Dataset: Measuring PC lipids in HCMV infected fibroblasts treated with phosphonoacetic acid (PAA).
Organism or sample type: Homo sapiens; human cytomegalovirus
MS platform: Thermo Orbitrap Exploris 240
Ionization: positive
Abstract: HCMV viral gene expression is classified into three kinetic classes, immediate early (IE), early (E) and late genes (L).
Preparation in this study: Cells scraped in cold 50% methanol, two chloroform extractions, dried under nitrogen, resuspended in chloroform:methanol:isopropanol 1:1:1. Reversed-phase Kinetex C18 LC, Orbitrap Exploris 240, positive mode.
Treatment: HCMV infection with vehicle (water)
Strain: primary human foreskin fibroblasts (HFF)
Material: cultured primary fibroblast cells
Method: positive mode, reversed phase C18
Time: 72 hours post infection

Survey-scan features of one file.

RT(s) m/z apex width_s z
474 1498.1192 9.5e5 6 1
474 968.7004 9.5e5 5 1
474 653.6555 8.5e5 5 -
475 746.5696 6.7e7 6 1
475 812.6162 3.0e7 18 1
475 785.6529 8.0e6 10 1
475 768.5516 8.0e6 7 1
475 770.6053 7.9e6 15 -
475 800.6162 7.4e6 10 1
475 1492.1294 2.3e6 5 1
475 1516.1272 2.2e6 4 1
475 847.6896 1.6e6 7 1
475 862.6319 1.4e6 13 1
475 821.6243 1.3e6 25 -
475 1514.1112 1.3e6 5 1
475 784.5259 1.2e6 6 1
475 833.6756 1.0e6 6 1
475 1538.1104 9.9e5 5 1
475 605.5500 9.6e5 6 1
476 808.6661 2.6e6 5 1
476 830.6475 1.6e6 5 1
476 790.5330 9.0e5 7 1
477 972.7341 4.8e6 5 1
478 796.5849 8.5e6 6 1
478 778.5744 3.9e6 12 1
478 771.6090 3.9e6 16 -
478 994.7161 3.0e6 5 1
478 818.5672 1.4e6 6 1
479 746.6055 4.9e7 12 1
479 763.6037 3.0e6 10 1
479 532.3395 9.9e5 10 1
480 820.6210 2.0e6 28 -
480 796.6209 8.8e6 17 -
481 811.6685 1.9e7 9 1
481 772.5852 6.0e6 10 1
481 833.6505 2.1e6 10 1
481 794.5676 1.3e6 10 -
481 734.6046 8.7e5 14 1
482 838.6319 7.5e6 14 1
482 946.5730 2.4e6 11 1
482 826.5729 1.8e6 10 1
483 788.6161 1.8e8 10 1
483 772.6212 1.2e7 12 1
483 797.6245 4.7e6 16 -
484 754.5744 8.9e6 10 1
484 776.5566 1.9e6 7 1
484 584.5246 1.3e6 7 1
486 684.2029 5.1e6 4 1
487 1136.8022 5.7e6 5 1
487 1158.7839 5.5e6 5 1
488 799.6685 4.4e6 10 1
489 814.6318 2.5e7 13 1
489 1184.7992 9.5e5 5 1
489 1162.8190 8.5e5 5 1
490 822.6359 2.0e6 24 -
490 850.6087 1.7e6 6 1
490 1070.7566 1.5e6 6 1
490 864.6248 1.3e6 5 1
490 701.4091 1.2e6 6 -
490 878.6418 1.1e6 6 -
490 610.5401 1.1e6 9 1
491 764.5739 1.9e8 6 1
491 750.5584 1.3e8 6 1
491 663.4535 8.9e7 6 1
491 722.5271 3.4e7 6 1
491 736.5427 2.9e7 6 1
491 680.4801 2.8e7 6 1
491 1342.9266 5.7e6 4 1
491 730.5742 4.8e6 8 1
491 778.5896 4.5e6 6 1
491 707.4907 4.1e6 6 1
491 1413.0048 3.6e6 4 1
491 685.4353 3.6e6 6 1
491 778.5536 3.0e6 6 1
491 1427.0204 1.6e6 4 1
491 1384.9728 1.6e6 4 -
491 694.7186 1.4e6 7 1
491 826.6318 1.4e6 20 -
491 1398.9890 1.0e6 4 1
491 843.7386 9.8e5 4 -
491 1075.7138 9.5e5 7 1
491 760.6195 8.8e5 15 -
491 804.6044 8.7e5 5 1
491 680.7026 8.6e5 8 1
492 784.6657 6.5e6 5 1
492 806.6479 3.9e6 5 1
492 1228.0131 1.5e6 4 -
492 593.5976 1.4e6 7 1
492 885.7850 9.0e5 5 1
493 565.5664 2.3e7 5 1
493 666.6869 1.9e7 6 1
493 652.6712 1.1e7 6 1
493 624.6401 4.3e6 6 1
493 638.6558 3.4e6 6 1
493 781.5941 2.2e6 9 -
493 802.5718 1.1e6 10 1
495 810.6816 2.1e7 5 1
495 798.6003 5.8e6 6 1
495 869.7549 3.2e6 5 1
495 848.6376 2.6e6 6 1
495 897.7862 2.2e6 5 1
495 883.7708 1.9e6 5 1
495 1642.3369 9.4e5 4 1
496 832.6635 1.5e7 5 1
496 911.8020 3.9e6 5 1
496 792.6708 2.3e6 5 1
496 756.5899 1.9e6 10 -
496 820.5829 1.4e6 6 1
498 864.6500 1.0e6 13 1
499 809.6496 1.2e6 10 1
500 787.6685 1.1e7 9 1
500 974.7497 4.8e6 5 1
500 996.7319 3.1e6 5 1
500 798.6365 2.8e6 18 1
500 802.6316 1.7e6 13 1
500 757.5935 9.1e5 10 -
501 774.6008 2.2e6 7 1
502 813.6842 5.8e7 11 1
502 835.6660 7.7e6 12 1
502 594.5820 1.0e6 5 1
503 840.6474 3.7e6 16 1
504 748.6212 2.2e6 14 1
504 971.6406 1.5e6 12 1
504 828.6470 9.1e5 13 1
505 800.6163 1.6e6 9 1
505 586.5403 1.6e6 5 1
505 798.6817 1.5e6 5 1
505 820.6632 1.1e6 5 1
505 670.6345 1.1e6 6 1
506 824.6519 1.2e6 27 1
507 620.5976 3.1e6 8 1
507 602.5868 1.6e6 8 1
508 721.7182 8.7e5 8 1
509 774.6369 2.7e6 17 1
510 758.2217 3.5e6 5 1
511 782.6057 2.2e6 9 1
511 839.7000 1.3e6 10 1
512 612.5561 4.8e6 5 1
512 696.6499 2.4e6 5 1
512 654.6030 2.3e6 5 1
512 617.5114 1.9e6 5 1
512 668.6186 1.5e6 5 1
512 866.6631 1.2e6 16 1
512 682.6347 1.1e6 6 1
512 577.5188 9.7e5 6 1
514 646.6132 1.4e7 4 1
514 628.6025 5.3e6 5 1
514 747.7337 3.6e6 5 1
514 668.5951 2.8e6 4 1
514 816.6476 2.8e6 14 -
514 733.7181 2.2e6 5 1
514 801.6843 1.7e6 12 1
514 705.6867 1.4e6 5 1
514 719.7025 1.4e6 5 1
517 817.6512 1.6e6 14 -
517 758.6056 1.1e6 8 1
518 812.6973 2.5e7 5 1
518 871.7707 3.4e6 5 1
518 794.6864 2.6e6 5 1
518 850.6529 2.4e6 5 1
518 899.8018 2.0e6 5 1
518 885.7864 1.9e6 5 1
518 1646.3691 8.7e5 4 1
519 834.6791 1.8e7 5 1
519 913.8174 4.1e6 5 1
519 638.5716 2.3e6 6 1
519 680.6186 1.2e6 6 1
519 722.6657 9.2e5 7 1
520 827.6998 1.0e6 12 1
520 800.6515 8.6e5 21 -
521 593.5978 5.0e6 5 1
521 694.7182 4.0e6 5 1
521 838.7134 3.1e6 5 1
521 634.6131 2.6e6 5 1
521 680.7027 2.2e6 5 1
521 842.6634 2.2e6 14 1
521 520.5086 1.5e6 6 1
521 616.6024 1.3e6 5 1
522 860.6949 3.1e6 5 1
522 813.6840 2.8e6 11 -
522 662.5717 1.4e6 6 1
522 652.6713 1.3e6 7 1
526 836.6963 9.3e5 5 -
527 868.6788 9.9e5 16 1
527 814.7139 8.9e5 4 -
528 802.6322 1.0e6 7 1
529 815.6998 2.0e7 12 1
529 973.6563 8.8e5 12 1
530 622.6131 8.1e6 5 1
530 604.6025 4.5e6 5 1
530 837.6813 3.2e6 12 1
530 723.7334 2.4e6 5 1
530 644.5950 1.7e6 5 1
530 709.7172 1.4e6 5 1
530 695.7017 9.2e5 4 1
530 681.6863 9.0e5 4 1
531 841.7155 2.1e6 13 1
531 828.6473 1.2e6 7 1
532 832.2404 2.0e6 6 1
534 648.6287 4.0e7 6 1
534 630.6181 1.7e7 6 1
534 749.7493 1.1e7 6 1
534 670.6108 8.2e6 6 1
534 735.7336 7.0e6 6 1
534 721.7180 4.4e6 6 1
534 707.7023 3.9e6 6 1
534 1318.2318 1.9e6 4 1
534 692.6664 1.6e6 7 1
534 1060.8879 1.6e6 5 1
534 686.5847 1.3e6 6 1
536 579.5344 9.3e5 4 1
537 429.2401 1.4e6 464 -
540 664.5872 1.0e6 5 1
541 640.5873 2.4e6 6 1
541 674.6447 2.0e6 5 1
541 724.6812 1.3e6 5 1
541 682.6343 1.2e6 6 1
541 645.5427 1.1e6 6 1
544 650.6445 2.3e6 4 1
544 840.7287 2.1e6 5 -
544 618.6182 1.1e6 5 1
544 737.7493 8.7e5 5 1
545 862.7105 2.2e6 5 1
545 636.6288 2.1e6 5 1
548 662.6444 1.3e6 5 1
552 870.6944 1.6e6 17 1
552 906.2590 1.5e6 5 1
554 830.6629 1.3e6 6 1
557 737.7492 4.7e6 5 1
557 1062.9034 1.2e6 5 1
557 1322.2633 1.1e6 4 1
558 650.6443 2.6e7 5 1
558 632.6337 1.2e7 5 1
558 751.7650 8.4e6 5 1
558 672.6264 6.3e6 5 1
558 723.7336 3.0e6 5 1
558 709.7180 2.8e6 5 1
558 694.6819 1.3e6 5 1
558 688.6005 9.4e5 5 1
560 658.6493 1.5e6 5 1
561 676.6602 3.9e6 5 1
561 777.7809 1.2e6 6 1
561 698.6420 9.5e5 5 1
564 607.5658 1.8e6 5 1
564 642.6030 1.5e6 5 1
564 684.6499 1.4e6 5 1
564 726.6970 1.3e6 5 1
564 647.5583 1.2e6 5 1
567 652.6588 1.2e6 5 1
572 981.2785 1.4e6 5 1
572 980.2776 1.4e6 5 -
578 872.7100 9.9e5 18 1
582 898.7256 1.4e6 19 1
585 678.6758 1.6e6 5 1
590 1054.2968 1.4e6 5 1
595 647.4585 8.7e5 6 1
604 803.5431 9.9e5 246 -
608 1128.3153 1.2e6 5 1
627 1202.3338 1.1e6 4 1
644 1276.3531 1.1e6 4 1
675 880.7176 8.0e6 5 1
675 922.7645 2.9e6 6 1
675 964.8115 2.8e6 6 1
675 950.7955 2.3e6 5 1
675 936.7798 1.7e6 5 1
681 794.7229 9.2e5 8 1
687 820.7387 1.1e6 9 1
702 796.7388 1.8e6 5 1
703 619.5424 8.4e5 5 1
704 714.6182 8.6e6 5 1
704 756.6654 2.9e6 5 1
704 719.5737 1.8e6 5 1
704 770.6808 1.5e6 5 1
705 798.7122 1.9e6 5 1
705 784.6965 1.1e6 5 1
707 822.7543 4.7e6 8 1
707 906.8479 2.1e6 7 1
707 864.8012 1.9e6 7 1
707 892.8315 1.2e6 9 1
707 878.8166 1.1e6 8 1
709 640.6026 1.9e6 5 1
709 645.5579 1.9e6 6 1
709 682.6496 1.5e6 5 1
709 724.6964 1.0e6 6 1
709 696.6653 9.0e5 5 1
710 369.3516 8.3e6 7 1
711 690.6182 3.2e6 5 1
711 732.6651 1.5e6 5 1
711 774.7121 1.0e6 6 1
712 848.7701 5.4e6 8 1
712 918.8478 1.6e6 9 1
713 932.8637 2.3e6 8 1
713 890.8168 2.0e6 8 1
713 904.8324 1.4e6 8 1
713 922.7858 8.9e5 7 1
715 716.6339 4.5e6 6 1
715 692.6340 1.8e6 5 1
715 758.6810 1.7e6 5 1
715 800.7277 9.6e5 5 1
715 734.6810 9.2e5 5 1
717 666.6182 4.6e6 6 1
717 708.6652 2.6e6 6 1
717 750.7122 1.9e6 6 1
717 671.5737 1.8e6 6 1
718 898.7855 1.5e6 7 1
718 722.6809 1.2e6 7 1
718 736.6967 1.1e6 6 1
718 944.8637 1.1e6 9 1
719 874.7856 3.6e6 8 1
719 958.8794 1.4e6 9 1
719 836.7699 9.5e5 6 1
720 916.8323 1.2e6 9 1
722 924.8010 1.2e6 9 1
724 716.6339 3.0e6 5 1
724 758.6810 1.1e6 5 1
724 800.7278 8.6e5 6 1
726 742.6496 1.3e6 6 1
726 862.7854 1.2e6 7 1
728 824.7698 3.8e6 6 1
728 908.8629 1.9e6 6 1
728 866.8170 1.5e6 5 1
728 894.8440 1.1e6 11 1
728 880.8324 1.0e6 5 1
731 776.7277 1.5e6 6 1
732 692.6338 4.0e6 6 1
732 734.6808 1.8e6 6 1
732 748.6963 1.1e6 5 1
732 697.5893 8.5e5 6 1
733 850.7856 1.5e7 5 1
733 934.8793 6.0e6 6 1
733 920.8635 4.3e6 6 1
733 892.8325 4.0e6 6 1
733 855.7409 2.3e6 5 1
733 906.8480 2.3e6 6 1
734 1267.2023 4.4e6 4 1
734 1272.1579 3.0e6 4 1
734 647.5735 2.7e6 5 1
734 642.6182 1.7e6 5 1
734 684.6652 1.7e6 5 1
734 1250.1757 1.2e6 4 1
734 726.7078 1.1e6 10 1
734 1896.7412 9.1e5 4 1
735 718.6495 5.5e6 6 1
735 760.6964 1.0e6 6 1
735 723.6046 8.7e5 7 1
736 1299.1776 1.4e6 4 1
736 1293.2182 2.7e6 5 1
737 918.8480 3.9e6 7 1
737 932.8638 2.8e6 7 1
737 881.7562 2.7e6 7 1
737 897.7303 1.0e6 7 1
738 369.3515 1.1e8 6 1
738 668.6338 5.0e7 5 1
738 1319.2340 3.0e7 5 1
738 876.8012 2.2e7 7 1
738 673.5891 1.1e7 7 1
738 710.6808 1.0e7 7 1
738 960.8949 8.6e6 7 1
738 946.8791 6.4e6 7 1
738 752.7278 5.7e6 7 1
738 1019.9517 3.9e6 5 1
738 738.7121 3.6e6 7 1
738 900.8012 1.6e6 18 1
738 494.4111 1.5e6 856 1
738 1974.7879 1.3e6 5 1
738 386.3783 1.2e6 5 1
738 1063.8666 9.6e5 7 1
738 243.2108 9.3e5 5 -
738 651.6073 9.0e5 5 -
739 478.3889 2.6e7 633 1
739 1324.1896 8.7e6 5 1
739 724.6965 4.8e6 7 1
739 689.5630 2.2e6 7 1
739 1302.2087 1.8e6 5 1
739 1340.1637 1.1e6 5 1
741 972.8947 1.9e6 9 1
741 706.6496 1.1e6 5 1
741 907.7715 1.0e6 7 1
742 902.8168 6.8e6 7 1
742 986.9105 2.7e6 7 1
742 209.2012 2.0e6 780 -
742 926.8166 1.8e6 12 1
743 944.8636 2.3e6 8 1
743 958.8790 1.3e6 8 1
744 744.6652 1.7e6 6 1
745 864.8013 8.7e5 11 1
746 694.6496 6.1e6 6 1
746 736.6965 2.9e6 6 1
746 778.7435 2.0e6 7 1
746 699.6049 1.6e6 6 1
746 750.7122 1.5e6 6 1
746 764.7278 1.1e6 6 1
750 890.8169 8.8e5 7 1
752 770.6809 8.8e5 5 1
753 852.8012 3.5e6 5 1
753 894.8483 1.5e6 5 1
753 922.8757 1.0e6 10 1
754 936.8943 1.5e6 6 1
754 928.8322 1.2e6 18 1
756 720.6653 3.9e6 6 1
